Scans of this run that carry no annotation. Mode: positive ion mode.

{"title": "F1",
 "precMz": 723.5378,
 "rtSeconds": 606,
 "mz_array": [87.044, 337.105, 663.464, 667.459, 667.789, 668.126, 668.481, 685.443, 686.440, 720.156, 720.460, 720.509, 720.611, 720.842, 721.451, 721.510, 721.597, 723.538],
 "intensity_array": [15, 10, 8, 46, 58, 31, 13, 32, 15, 8, 11, 10, 15, 8, 11, 26, 18, 100]}

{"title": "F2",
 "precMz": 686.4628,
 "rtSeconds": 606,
 "mz_array": [101.072, 117.093, 186.126, 343.888, 385.233, 387.232, 403.251, 620.414, 621.420, 667.452, 667.789, 668.119, 683.452, 683.520, 683.559, 684.530, 684.816, 686.459],
 "intensity_array": [11, 12, 15, 11, 10, 10, 21, 10, 8, 23, 28, 23, 15, 18, 12, 20, 15, 100]}

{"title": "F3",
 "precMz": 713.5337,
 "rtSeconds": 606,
 "mz_array": [81.031, 233.176, 317.172, 366.151, 401.226, 402.232, 667.467, 667.797, 668.127, 709.989, 710.476, 710.808, 710.974, 711.151, 711.481, 711.554, 711.806, 713.536],
 "intensity_array": [7, 7, 6, 6, 94, 38, 8, 6, 9, 7, 12, 47, 8, 49, 35, 15, 17, 100]}

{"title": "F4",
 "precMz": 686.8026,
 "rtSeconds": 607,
 "mz_array": [101.070, 117.091, 157.120, 206.146, 255.234, 267.168, 403.245, 525.859, 563.361, 667.456, 667.785, 668.127, 668.452, 679.459, 683.433, 684.456, 684.821, 686.796],
 "intensity_array": [8, 9, 10, 8, 7, 10, 13, 8, 7, 25, 24, 23, 12, 9, 12, 16, 9, 100]}

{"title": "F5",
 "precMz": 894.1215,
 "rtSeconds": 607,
 "mz_array": [87.042, 157.123, 337.102, 440.274, 498.327, 611.381, 723.543, 724.531, 741.975, 841.920, 842.250, 890.687, 891.138, 891.584, 891.651, 892.120, 892.174, 894.126],
 "intensity_array": [15, 13, 10, 7, 8, 7, 20, 13, 7, 10, 11, 10, 11, 14, 26, 9, 10, 100]}

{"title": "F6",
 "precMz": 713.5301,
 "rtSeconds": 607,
 "mz_array": [273.177, 401.228, 402.222, 438.258, 667.454, 667.782, 677.467, 687.137, 710.136, 710.169, 710.471, 710.548, 710.811, 711.043, 711.148, 711.467, 711.526, 713.532],
 "intensity_array": [4, 100, 7, 4, 7, 5, 4, 7, 6, 8, 8, 4, 16, 5, 34, 11, 20, 85]}

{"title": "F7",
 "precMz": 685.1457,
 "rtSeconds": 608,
 "mz_array": [117.087, 175.134, 267.183, 293.712, 339.115, 366.144, 383.267, 389.239, 403.250, 467.303, 667.470, 667.790, 668.442, 679.456, 681.548, 683.449, 683.539, 685.145],
 "intensity_array": [69, 67, 42, 42, 45, 65, 55, 43, 100, 43, 75, 67, 48, 65, 52, 64, 44, 68]}

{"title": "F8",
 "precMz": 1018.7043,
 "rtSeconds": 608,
 "mz_array": [87.046, 99.079, 156.099, 157.121, 175.132, 503.320, 563.385, 677.445, 989.678, 990.187, 990.693, 1015.234, 1015.695, 1016.119, 1016.233, 1016.484, 1016.731, 1018.709],
 "intensity_array": [5, 6, 4, 5, 4, 6, 4, 4, 17, 20, 6, 12, 12, 4, 12, 4, 13, 100]}

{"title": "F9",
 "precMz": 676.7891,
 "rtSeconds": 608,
 "mz_array": [81.032, 99.082, 166.127, 215.149, 337.104, 338.108, 365.136, 366.136, 438.789, 439.210, 496.332, 631.399, 673.106, 673.478, 673.522, 674.467, 674.516, 676.785],
 "intensity_array": [3, 4, 3, 4, 43, 5, 100, 18, 3, 3, 3, 3, 5, 6, 7, 5, 6, 25]}

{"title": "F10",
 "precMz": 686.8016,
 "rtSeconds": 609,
 "mz_array": [115.074, 117.092, 233.177, 247.835, 266.844, 313.200, 325.218, 409.260, 438.294, 667.461, 667.790, 668.135, 679.454, 683.534, 684.483, 684.817, 685.137, 686.806],
 "intensity_array": [6, 9, 5, 6, 4, 4, 5, 4, 6, 9, 7, 7, 5, 5, 8, 10, 8, 100]}

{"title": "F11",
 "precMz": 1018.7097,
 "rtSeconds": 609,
 "mz_array": [87.040, 447.819, 621.431, 667.809, 679.459, 680.465, 968.987, 989.678, 990.192, 990.693, 1015.214, 1015.732, 1016.114, 1016.235, 1016.649, 1016.730, 1016.926, 1018.703],
 "intensity_array": [4, 3, 3, 3, 3, 3, 3, 8, 8, 8, 6, 8, 3, 16, 5, 10, 3, 100]}

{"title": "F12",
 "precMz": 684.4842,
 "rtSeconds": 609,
 "mz_array": [99.082, 117.092, 244.164, 267.178, 305.864, 313.199, 365.137, 366.139, 367.141, 368.140, 403.242, 409.264, 438.796, 467.312, 503.324, 677.433, 679.466, 681.483],
 "intensity_array": [46, 63, 33, 40, 33, 35, 68, 100, 38, 44, 41, 34, 34, 51, 40, 42, 45, 35]}

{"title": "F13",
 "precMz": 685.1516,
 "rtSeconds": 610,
 "mz_array": [117.089, 157.124, 175.133, 215.145, 244.166, 305.870, 325.216, 363.910, 380.238, 403.260, 438.283, 467.309, 496.325, 667.459, 679.815, 682.533, 683.521, 685.144],
 "intensity_array": [59, 41, 55, 42, 37, 82, 51, 41, 38, 52, 42, 39, 36, 38, 41, 37, 60, 100]}

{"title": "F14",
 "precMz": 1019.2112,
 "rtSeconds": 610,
 "mz_array": [87.045, 115.076, 145.930, 563.365, 737.506, 853.589, 912.648, 989.687, 990.198, 990.688, 991.204, 1015.209, 1015.719, 1016.224, 1016.740, 1017.239, 1017.702, 1019.209],
 "intensity_array": [6, 7, 4, 3, 3, 4, 3, 5, 3, 5, 3, 6, 6, 13, 17, 8, 64, 100]}

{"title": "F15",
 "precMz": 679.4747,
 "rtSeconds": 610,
 "mz_array": [117.090, 157.122, 175.132, 227.815, 244.169, 331.230, 337.104, 338.106, 365.135, 366.138, 367.142, 387.237, 505.338, 676.788, 677.124, 677.408, 677.449, 677.788],
 "intensity_array": [4, 4, 4, 4, 4, 3, 39, 9, 100, 18, 4, 5, 3, 18, 17, 26, 15, 3]}

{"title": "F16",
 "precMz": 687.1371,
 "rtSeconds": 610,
 "mz_array": [81.031, 99.080, 117.091, 157.120, 186.126, 248.163, 267.175, 273.186, 286.862, 331.224, 403.252, 679.472, 684.468, 684.819, 685.147, 685.435, 685.479, 687.137],
 "intensity_array": [5, 4, 7, 3, 3, 4, 5, 3, 5, 4, 3, 4, 6, 6, 4, 19, 13, 100]}

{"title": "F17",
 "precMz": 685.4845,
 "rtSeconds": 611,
 "mz_array": [87.044, 99.081, 115.074, 233.173, 247.160, 273.184, 325.221, 331.225, 371.243, 403.248, 429.291, 438.787, 447.302, 525.348, 563.371, 622.432, 679.463, 685.495],
 "intensity_array": [44, 31, 48, 32, 28, 31, 55, 63, 28, 39, 33, 29, 37, 29, 35, 48, 57, 100]}

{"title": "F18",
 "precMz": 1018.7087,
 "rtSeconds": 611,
 "mz_array": [117.091, 389.251, 621.424, 679.450, 737.500, 795.552, 853.577, 911.623, 912.614, 990.193, 990.691, 994.673, 1014.784, 1015.215, 1015.730, 1016.224, 1016.733, 1018.703],
 "intensity_array": [4, 3, 3, 3, 3, 2, 2, 2, 2, 2, 2, 3, 2, 6, 7, 17, 14, 100]}

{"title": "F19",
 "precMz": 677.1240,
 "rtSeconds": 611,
 "mz_array": [87.046, 99.080, 117.091, 175.133, 247.835, 273.188, 337.105, 338.114, 365.136, 366.138, 437.783, 438.289, 487.326, 495.330, 674.502, 675.446, 675.487, 677.121],
 "intensity_array": [4, 6, 5, 6, 4, 4, 50, 6, 100, 14, 4, 8, 4, 4, 7, 7, 5, 23]}

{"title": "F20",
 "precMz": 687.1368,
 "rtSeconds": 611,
 "mz_array": [99.080, 117.090, 175.131, 186.126, 215.145, 247.831, 286.861, 305.870, 306.210, 403.249, 496.329, 679.457, 684.474, 684.813, 685.156, 685.440, 685.483, 687.138],
 "intensity_array": [3, 7, 5, 3, 3, 3, 4, 3, 3, 4, 3, 5, 4, 4, 7, 14, 10, 100]}

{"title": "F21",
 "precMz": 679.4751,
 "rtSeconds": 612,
 "mz_array": [81.031, 87.043, 117.090, 175.135, 186.121, 337.104, 338.110, 365.136, 366.140, 438.289, 467.312, 631.402, 676.442, 676.788, 677.123, 677.411, 677.462, 677.790],
 "intensity_array": [5, 4, 10, 5, 5, 44, 7, 100, 22, 5, 5, 5, 5, 23, 29, 23, 16, 8]}

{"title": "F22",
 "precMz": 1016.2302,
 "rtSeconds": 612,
 "mz_array": [99.080, 145.087, 157.121, 200.116, 233.175, 447.295, 505.338, 563.376, 621.417, 679.460, 737.505, 795.546, 853.572, 994.678, 1012.725, 1014.248, 1014.710, 1016.235],
 "intensity_array": [15, 12, 14, 11, 10, 16, 13, 18, 11, 21, 19, 28, 12, 12, 18, 14, 12, 100]}

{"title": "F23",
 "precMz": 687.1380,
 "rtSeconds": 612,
 "mz_array": [99.080, 117.090, 175.133, 186.125, 233.175, 306.208, 325.218, 447.298, 467.309, 505.334, 621.414, 679.467, 684.466, 684.805, 685.148, 685.440, 685.478, 687.138],
 "intensity_array": [3, 4, 3, 3, 5, 3, 3, 3, 4, 3, 3, 3, 3, 3, 8, 11, 10, 100]}

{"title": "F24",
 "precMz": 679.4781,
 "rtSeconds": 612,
 "mz_array": [87.045, 101.097, 117.089, 175.138, 247.158, 273.199, 337.105, 338.108, 365.136, 366.140, 447.290, 503.319, 563.377, 663.458, 676.782, 677.122, 677.448, 677.791],
 "intensity_array": [5, 6, 6, 6, 5, 6, 61, 8, 100, 26, 6, 5, 5, 5, 19, 34, 31, 6]}

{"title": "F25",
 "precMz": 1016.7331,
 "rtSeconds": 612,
 "mz_array": [81.032, 87.044, 99.079, 175.133, 233.171, 563.385, 621.423, 679.466, 737.495, 738.501, 795.548, 911.628, 912.652, 969.661, 994.677, 1013.761, 1015.200, 1016.734],
 "intensity_array": [14, 24, 14, 21, 20, 15, 27, 25, 14, 19, 23, 17, 13, 15, 21, 20, 55, 100]}

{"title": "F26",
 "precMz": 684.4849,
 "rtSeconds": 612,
 "mz_array": [81.030, 99.081, 101.096, 117.092, 215.145, 247.826, 267.178, 286.862, 305.871, 306.203, 438.285, 447.295, 505.339, 525.348, 563.372, 619.403, 679.468, 684.477],
 "intensity_array": [57, 54, 65, 65, 73, 65, 72, 49, 53, 51, 76, 89, 51, 57, 78, 52, 68, 100]}

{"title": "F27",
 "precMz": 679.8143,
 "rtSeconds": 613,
 "mz_array": [81.031, 101.097, 117.090, 186.123, 273.189, 337.106, 338.111, 365.136, 366.146, 367.144, 389.256, 447.284, 621.415, 676.785, 677.122, 677.411, 677.444, 677.797],
 "intensity_array": [5, 5, 9, 6, 5, 49, 15, 100, 20, 5, 6, 5, 5, 18, 23, 27, 19, 11]}

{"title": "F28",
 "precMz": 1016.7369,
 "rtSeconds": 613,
 "mz_array": [87.043, 117.091, 203.132, 447.291, 505.336, 621.420, 679.459, 737.506, 738.503, 795.547, 853.590, 911.602, 912.642, 969.670, 1013.759, 1014.250, 1015.204, 1016.733],
 "intensity_array": [21, 15, 14, 24, 23, 32, 29, 23, 15, 22, 21, 17, 13, 13, 27, 19, 52, 100]}

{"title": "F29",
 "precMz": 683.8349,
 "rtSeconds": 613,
 "mz_array": [81.032, 117.091, 175.131, 186.125, 215.145, 233.176, 244.166, 267.181, 338.110, 365.138, 366.139, 389.252, 409.272, 447.299, 525.353, 563.375, 679.460, 680.465],
 "intensity_array": [62, 82, 100, 86, 72, 74, 63, 86, 80, 59, 91, 89, 61, 66, 83, 62, 96, 78]}

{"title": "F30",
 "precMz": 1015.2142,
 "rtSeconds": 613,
 "mz_array": [87.044, 117.091, 175.134, 389.250, 447.288, 447.311, 505.342, 621.427, 679.469, 737.504, 795.545, 853.591, 911.623, 912.635, 969.671, 1012.743, 1013.219, 1015.220],
 "intensity_array": [37, 44, 20, 35, 20, 15, 16, 35, 28, 33, 37, 17, 15, 20, 33, 21, 31, 100]}

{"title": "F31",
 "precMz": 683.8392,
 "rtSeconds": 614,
 "mz_array": [81.032, 87.044, 99.079, 117.090, 186.122, 267.179, 273.189, 338.108, 365.138, 366.139, 389.248, 438.285, 447.292, 496.329, 505.337, 525.353, 621.415, 679.463],
 "intensity_array": [58, 64, 47, 100, 62, 60, 53, 49, 54, 75, 52, 69, 49, 51, 58, 71, 53, 100]}

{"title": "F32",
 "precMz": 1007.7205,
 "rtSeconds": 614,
 "mz_array": [87.044, 117.090, 157.121, 175.135, 186.131, 215.150, 302.215, 331.731, 505.336, 679.464, 737.509, 795.538, 1003.681, 1003.770, 1004.186, 1004.697, 1005.183, 1005.694],
 "intensity_array": [11, 17, 10, 11, 11, 10, 12, 12, 9, 18, 9, 11, 71, 15, 100, 55, 16, 12]}

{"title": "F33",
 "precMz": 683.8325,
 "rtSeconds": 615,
 "mz_array": [87.043, 99.080, 117.091, 247.832, 365.137, 366.140, 380.245, 389.252, 409.267, 438.290, 439.203, 447.291, 467.308, 505.336, 563.374, 621.416, 663.453, 679.467],
 "intensity_array": [71, 76, 94, 57, 49, 48, 48, 85, 75, 75, 56, 100, 65, 78, 55, 85, 48, 78]}

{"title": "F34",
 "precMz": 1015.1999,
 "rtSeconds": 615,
 "mz_array": [87.044, 99.079, 117.090, 447.292, 563.375, 621.420, 679.461, 680.466, 737.502, 738.508, 795.549, 853.586, 911.620, 969.661, 994.683, 995.177, 1013.237, 1015.203],
 "intensity_array": [58, 57, 61, 47, 58, 31, 94, 33, 81, 33, 56, 68, 41, 33, 53, 68, 40, 100]}

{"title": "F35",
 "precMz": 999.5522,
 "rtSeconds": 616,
 "mz_array": [337.105, 338.108, 339.113, 685.437, 686.438],
 "intensity_array": [100, 23, 2, 17, 8]}

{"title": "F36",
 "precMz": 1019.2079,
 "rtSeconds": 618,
 "mz_array": [87.044, 117.090, 505.334, 563.375, 621.416, 679.461, 737.503, 795.542, 853.583, 911.618, 995.178, 1015.208, 1015.704, 1016.228, 1016.728, 1017.226, 1017.682, 1019.208],
 "intensity_array": [2, 1, 2, 2, 2, 2, 2, 3, 2, 1, 2, 2, 3, 8, 12, 5, 15, 100]}

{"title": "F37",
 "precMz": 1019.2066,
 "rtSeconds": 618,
 "mz_array": [87.044, 447.291, 505.336, 563.375, 621.417, 679.455, 737.499, 795.541, 853.592, 911.624, 969.667, 1015.203, 1015.700, 1016.227, 1016.731, 1017.231, 1017.681, 1019.209],
 "intensity_array": [2, 1, 2, 1, 2, 2, 3, 3, 1, 1, 1, 3, 2, 8, 10, 6, 12, 100]}

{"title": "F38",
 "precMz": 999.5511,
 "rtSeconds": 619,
 "mz_array": [337.103, 338.106, 339.112, 685.432, 686.435, 687.440],
 "intensity_array": [100, 21, 3, 19, 7, 2]}

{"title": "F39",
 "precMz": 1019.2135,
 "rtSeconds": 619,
 "mz_array": [175.131, 447.297, 505.334, 563.382, 621.425, 679.472, 737.499, 795.543, 853.591, 969.674, 995.183, 1015.208, 1015.713, 1016.232, 1016.732, 1017.234, 1017.688, 1019.211],
 "intensity_array": [1, 1, 1, 1, 2, 1, 2, 2, 1, 1, 1, 2, 2, 11, 14, 8, 12, 100]}

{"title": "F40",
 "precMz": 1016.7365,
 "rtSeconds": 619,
 "mz_array": [99.080, 117.093, 389.252, 447.290, 505.340, 563.378, 621.416, 679.458, 737.506, 795.547, 796.547, 853.592, 854.584, 911.622, 969.672, 995.180, 1015.208, 1016.731],
 "intensity_array": [15, 17, 18, 22, 20, 19, 34, 24, 40, 34, 15, 21, 15, 26, 20, 14, 24, 100]}

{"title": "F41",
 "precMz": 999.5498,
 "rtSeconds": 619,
 "mz_array": [337.105, 338.108, 339.112, 685.438, 686.445, 999.544],
 "intensity_array": [100, 16, 4, 15, 7, 3]}

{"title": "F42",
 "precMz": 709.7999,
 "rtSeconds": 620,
 "mz_array": [326.718, 337.104, 365.083, 365.133, 366.138, 367.145, 686.808, 687.140, 687.470, 687.803, 688.155, 688.473, 706.149, 706.476, 707.137, 707.476, 707.596, 707.707],
 "intensity_array": [6, 5, 7, 100, 20, 5, 53, 76, 40, 28, 8, 5, 23, 22, 6, 11, 4, 5]}

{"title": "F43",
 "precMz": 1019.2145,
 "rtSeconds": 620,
 "mz_array": [99.080, 447.294, 505.339, 563.383, 621.419, 679.464, 737.505, 738.503, 795.552, 853.587, 911.632, 1015.203, 1015.721, 1016.232, 1016.738, 1017.238, 1017.687, 1019.213],
 "intensity_array": [1, 1, 1, 1, 2, 2, 2, 1, 1, 2, 1, 2, 2, 11, 14, 10, 9, 100]}

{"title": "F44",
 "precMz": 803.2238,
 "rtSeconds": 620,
 "mz_array": [87.046, 101.097, 117.089, 203.125, 233.171, 267.178, 467.818, 554.355, 583.394, 737.500, 783.218, 799.552, 799.618, 800.553, 800.888, 801.229, 801.572, 803.225],
 "intensity_array": [13, 7, 11, 8, 6, 7, 5, 6, 5, 10, 6, 15, 10, 12, 12, 16, 17, 100]}

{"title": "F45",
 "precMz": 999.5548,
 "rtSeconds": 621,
 "mz_array": [337.105, 338.108, 339.112, 685.438, 686.443, 687.441, 999.562],
 "intensity_array": [100, 18, 3, 19, 8, 4, 3]}

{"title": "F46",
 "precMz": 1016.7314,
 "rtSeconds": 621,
 "mz_array": [87.044, 117.090, 505.335, 563.378, 621.425, 679.460, 680.473, 737.502, 738.500, 795.543, 796.551, 853.588, 911.630, 969.670, 1013.751, 1014.255, 1015.205, 1016.734],
 "intensity_array": [7, 5, 10, 8, 9, 17, 5, 14, 7, 12, 6, 11, 8, 7, 11, 6, 15, 100]}

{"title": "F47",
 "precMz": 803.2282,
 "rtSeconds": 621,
 "mz_array": [87.044, 99.079, 117.092, 143.084, 345.215, 389.247, 429.283, 438.290, 452.294, 612.415, 799.561, 799.605, 800.546, 800.635, 800.886, 801.235, 801.571, 803.221],
 "intensity_array": [10, 6, 7, 4, 4, 3, 3, 4, 3, 7, 7, 5, 9, 5, 16, 12, 16, 100]}

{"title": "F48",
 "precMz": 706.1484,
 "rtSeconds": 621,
 "mz_array": [99.081, 244.168, 365.136, 366.138, 621.426, 686.137, 686.803, 687.137, 687.476, 687.804, 688.140, 703.506, 703.560, 704.146, 704.465, 704.502, 704.592, 706.151],
 "intensity_array": [5, 8, 100, 18, 5, 5, 52, 39, 22, 9, 11, 6, 8, 5, 11, 12, 5, 46]}

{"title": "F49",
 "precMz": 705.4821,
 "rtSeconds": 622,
 "mz_array": [229.139, 302.715, 316.715, 365.136, 366.143, 387.240, 418.267, 445.282, 686.805, 687.137, 687.477, 687.806, 701.829, 702.519, 703.539, 703.620, 703.829, 705.482],
 "intensity_array": [5, 4, 5, 100, 17, 5, 5, 6, 49, 50, 22, 7, 4, 14, 9, 4, 9, 52]}

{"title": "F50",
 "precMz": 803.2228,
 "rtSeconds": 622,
 "mz_array": [81.030, 117.091, 159.139, 175.130, 235.161, 305.875, 325.222, 686.801, 687.479, 738.514, 795.563, 799.574, 799.618, 800.566, 800.881, 801.236, 801.572, 803.222],
 "intensity_array": [6, 6, 5, 5, 5, 6, 6, 5, 5, 7, 6, 12, 7, 15, 5, 23, 32, 100]}

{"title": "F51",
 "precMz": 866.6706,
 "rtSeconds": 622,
 "mz_array": [117.090, 207.126, 304.219, 355.257, 559.514, 613.401, 694.574, 736.188, 797.580, 842.244, 852.146, 862.249, 863.569, 863.652, 864.594, 864.665, 865.089, 866.670],
 "intensity_array": [5, 11, 4, 4, 3, 5, 4, 5, 4, 3, 4, 9, 20, 5, 11, 7, 5, 100]}

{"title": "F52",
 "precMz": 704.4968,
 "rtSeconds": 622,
 "mz_array": [81.032, 117.088, 365.075, 365.138, 366.140, 409.268, 417.258, 447.305, 505.327, 525.367, 686.813, 687.140, 701.517, 701.987, 702.477, 702.529, 702.581, 704.493],
 "intensity_array": [10, 10, 7, 100, 23, 6, 12, 6, 5, 7, 27, 29, 23, 6, 13, 15, 7, 9]}

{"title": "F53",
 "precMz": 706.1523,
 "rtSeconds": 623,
 "mz_array": [99.080, 365.135, 366.143, 370.233, 438.289, 679.463, 686.805, 687.140, 687.476, 687.796, 702.491, 702.551, 703.519, 703.565, 703.830, 704.160, 704.489, 706.151],
 "intensity_array": [9, 100, 23, 5, 5, 6, 51, 29, 28, 10, 6, 6, 5, 5, 8, 11, 9, 92]}

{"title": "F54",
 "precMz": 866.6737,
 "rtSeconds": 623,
 "mz_array": [87.040, 166.070, 186.129, 207.125, 361.228, 543.311, 554.953, 559.526, 715.149, 861.933, 862.283, 862.598, 862.972, 863.084, 863.571, 863.671, 864.597, 866.672],
 "intensity_array": [4, 3, 4, 5, 5, 3, 4, 5, 3, 5, 4, 6, 3, 3, 13, 8, 5, 100]}

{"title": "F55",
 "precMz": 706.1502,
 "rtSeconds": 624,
 "mz_array": [99.079, 186.121, 243.155, 267.174, 296.728, 365.137, 366.140, 447.300, 686.808, 687.138, 687.482, 687.809, 702.543, 703.539, 703.830, 704.156, 704.488, 706.149],
 "intensity_array": [5, 5, 4, 6, 4, 94, 20, 5, 29, 36, 17, 7, 4, 7, 10, 6, 11, 100]}

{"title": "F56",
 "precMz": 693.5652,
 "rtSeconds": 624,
 "mz_array": [87.043, 101.095, 186.127, 197.126, 287.194, 365.145, 385.228, 475.288, 505.339, 525.346, 679.459, 690.445, 690.569, 691.389, 691.468, 691.544, 691.794, 693.562],
 "intensity_array": [6, 6, 7, 5, 7, 7, 13, 5, 6, 6, 5, 8, 7, 10, 27, 9, 14, 100]}

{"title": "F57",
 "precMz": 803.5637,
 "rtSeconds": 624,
 "mz_array": [117.093, 175.135, 200.121, 267.170, 283.259, 583.895, 737.504, 737.568, 738.539, 799.544, 799.597, 800.042, 800.540, 800.878, 801.242, 801.574, 801.898, 803.557],
 "intensity_array": [10, 6, 5, 6, 6, 7, 6, 10, 6, 8, 12, 5, 13, 8, 15, 34, 15, 100]}

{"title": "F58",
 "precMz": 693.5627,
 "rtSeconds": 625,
 "mz_array": [87.044, 117.087, 227.807, 233.173, 385.245, 389.253, 467.309, 644.467, 674.608, 679.453, 689.164, 690.473, 690.533, 690.975, 691.468, 691.603, 691.810, 693.564],
 "intensity_array": [4, 4, 5, 4, 6, 5, 5, 5, 4, 5, 4, 11, 5, 11, 29, 4, 9, 100]}

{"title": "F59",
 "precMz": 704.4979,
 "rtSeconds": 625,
 "mz_array": [81.030, 87.045, 115.073, 260.974, 313.200, 325.215, 365.135, 382.927, 387.238, 417.258, 445.274, 496.338, 505.336, 561.368, 686.815, 687.130, 701.527, 702.535],
 "intensity_array": [8, 7, 9, 8, 7, 7, 100, 7, 13, 9, 8, 7, 7, 10, 16, 8, 15, 11]}

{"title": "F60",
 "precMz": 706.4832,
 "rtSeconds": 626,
 "mz_array": [87.044, 99.080, 175.132, 267.179, 305.873, 365.136, 366.141, 379.244, 380.253, 686.804, 687.140, 687.479, 703.513, 703.815, 704.151, 704.472, 704.842, 706.484],
 "intensity_array": [10, 16, 7, 6, 6, 85, 11, 6, 6, 17, 23, 14, 7, 12, 18, 14, 11, 100]}

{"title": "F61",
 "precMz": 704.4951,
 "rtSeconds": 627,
 "mz_array": [87.043, 115.074, 157.119, 175.130, 285.851, 305.859, 325.221, 365.136, 409.769, 417.262, 438.284, 445.278, 561.368, 619.391, 679.455, 699.830, 701.522, 702.506],
 "intensity_array": [37, 24, 14, 11, 12, 12, 13, 100, 12, 20, 19, 12, 18, 13, 21, 12, 20, 17]}

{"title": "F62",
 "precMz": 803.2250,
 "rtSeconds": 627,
 "mz_array": [87.042, 117.089, 175.133, 186.123, 331.228, 389.252, 438.285, 467.819, 641.424, 799.545, 799.607, 800.020, 800.541, 800.597, 801.234, 801.572, 801.687, 803.224],
 "intensity_array": [3, 6, 3, 5, 4, 5, 4, 3, 4, 4, 3, 3, 4, 7, 13, 17, 3, 100]}

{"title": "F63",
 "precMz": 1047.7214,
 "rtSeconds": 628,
 "mz_array": [87.044, 313.198, 677.452, 679.456, 853.609, 970.662, 1018.712, 1019.213, 1023.698, 1024.190, 1024.688, 1044.128, 1044.231, 1044.731, 1045.250, 1045.749, 1046.168, 1047.725],
 "intensity_array": [8, 2, 2, 3, 2, 2, 3, 2, 2, 2, 3, 2, 11, 11, 10, 11, 2, 100]}

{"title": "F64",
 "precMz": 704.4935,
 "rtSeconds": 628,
 "mz_array": [87.044, 117.090, 186.122, 244.164, 247.833, 267.177, 305.872, 306.213, 365.137, 366.136, 389.249, 417.257, 505.350, 563.376, 699.147, 701.528, 702.535, 704.497],
 "intensity_array": [31, 13, 17, 13, 11, 26, 17, 12, 100, 20, 18, 11, 14, 11, 16, 18, 12, 48]}

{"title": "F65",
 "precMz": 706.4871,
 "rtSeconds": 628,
 "mz_array": [81.032, 87.046, 175.134, 186.119, 267.179, 331.213, 365.136, 366.138, 438.292, 447.289, 621.422, 679.458, 699.155, 703.808, 704.155, 704.503, 704.836, 706.484],
 "intensity_array": [4, 11, 5, 3, 4, 4, 27, 11, 6, 4, 4, 4, 4, 3, 6, 8, 7, 100]}

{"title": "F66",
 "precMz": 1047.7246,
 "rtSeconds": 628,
 "mz_array": [87.043, 101.096, 117.091, 233.178, 505.343, 621.408, 680.457, 795.543, 911.621, 1023.707, 1024.212, 1024.697, 1025.703, 1044.233, 1044.736, 1045.250, 1045.754, 1047.725],
 "intensity_array": [3, 1, 3, 2, 2, 2, 2, 2, 2, 3, 3, 3, 1, 10, 12, 13, 9, 100]}

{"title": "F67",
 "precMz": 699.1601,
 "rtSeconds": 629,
 "mz_array": [81.030, 87.044, 117.090, 233.173, 247.829, 417.254, 447.310, 467.320, 505.323, 559.518, 560.511, 583.410, 621.418, 630.560, 696.136, 696.469, 696.811, 697.538],
 "intensity_array": [40, 36, 43, 41, 29, 30, 26, 36, 30, 28, 50, 24, 37, 26, 33, 100, 45, 28]}

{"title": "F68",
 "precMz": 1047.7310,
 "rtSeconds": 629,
 "mz_array": [81.031, 87.044, 117.092, 447.301, 679.462, 737.494, 795.533, 853.599, 1018.725, 1023.699, 1024.210, 1024.711, 1044.235, 1044.734, 1045.240, 1045.646, 1045.748, 1047.727],
 "intensity_array": [1, 6, 2, 3, 3, 3, 2, 2, 2, 2, 2, 2, 7, 9, 13, 2, 8, 100]}

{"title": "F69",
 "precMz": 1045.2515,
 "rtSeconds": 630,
 "mz_array": [87.045, 117.091, 186.122, 261.167, 563.383, 679.470, 680.467, 737.507, 795.548, 853.589, 854.594, 911.638, 1023.702, 1024.231, 1024.700, 1041.804, 1042.745, 1045.247],
 "intensity_array": [22, 14, 14, 9, 15, 14, 9, 16, 11, 23, 10, 20, 16, 16, 9, 10, 12, 100]}

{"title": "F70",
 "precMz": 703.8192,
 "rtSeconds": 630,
 "mz_array": [87.045, 99.080, 117.089, 175.135, 186.125, 233.173, 267.180, 365.136, 366.134, 389.255, 438.290, 505.343, 563.374, 621.422, 679.456, 680.463, 700.485, 701.538],
 "intensity_array": [47, 34, 37, 27, 30, 19, 24, 100, 25, 21, 27, 22, 24, 21, 24, 18, 23, 26]}

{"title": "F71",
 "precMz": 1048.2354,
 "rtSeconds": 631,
 "mz_array": [87.044, 117.091, 621.423, 679.463, 737.500, 738.503, 1023.714, 1024.213, 1024.703, 1044.239, 1044.736, 1045.252, 1045.615, 1045.668, 1045.754, 1046.260, 1046.709, 1048.232],
 "intensity_array": [3, 1, 3, 1, 2, 1, 1, 2, 2, 7, 9, 14, 1, 2, 14, 9, 43, 100]}

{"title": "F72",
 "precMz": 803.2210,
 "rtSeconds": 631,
 "mz_array": [186.123, 244.165, 305.872, 380.248, 496.332, 525.844, 699.481, 737.427, 737.555, 738.548, 799.487, 799.545, 799.604, 800.049, 800.580, 801.237, 801.570, 803.224],
 "intensity_array": [4, 5, 3, 4, 4, 3, 3, 4, 16, 10, 3, 6, 5, 4, 5, 22, 14, 100]}

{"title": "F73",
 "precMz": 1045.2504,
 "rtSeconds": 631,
 "mz_array": [87.042, 117.093, 157.122, 175.134, 203.125, 505.338, 621.412, 679.464, 680.466, 737.502, 795.557, 853.594, 911.631, 1023.691, 1024.202, 1024.709, 1041.739, 1045.255],
 "intensity_array": [79, 23, 17, 31, 17, 21, 19, 26, 17, 37, 21, 24, 27, 16, 34, 32, 21, 100]}

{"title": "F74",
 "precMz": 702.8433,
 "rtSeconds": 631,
 "mz_array": [87.045, 117.091, 247.834, 305.870, 325.220, 365.134, 380.251, 409.266, 409.772, 438.282, 447.291, 467.315, 467.814, 496.332, 505.329, 563.372, 679.460, 699.486],
 "intensity_array": [44, 59, 63, 53, 45, 100, 50, 67, 44, 72, 44, 65, 50, 57, 44, 52, 76, 67]}

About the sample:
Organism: Homo sapiens
Instrument: maXis
Sample: material: feces
Data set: Danone fermentation study
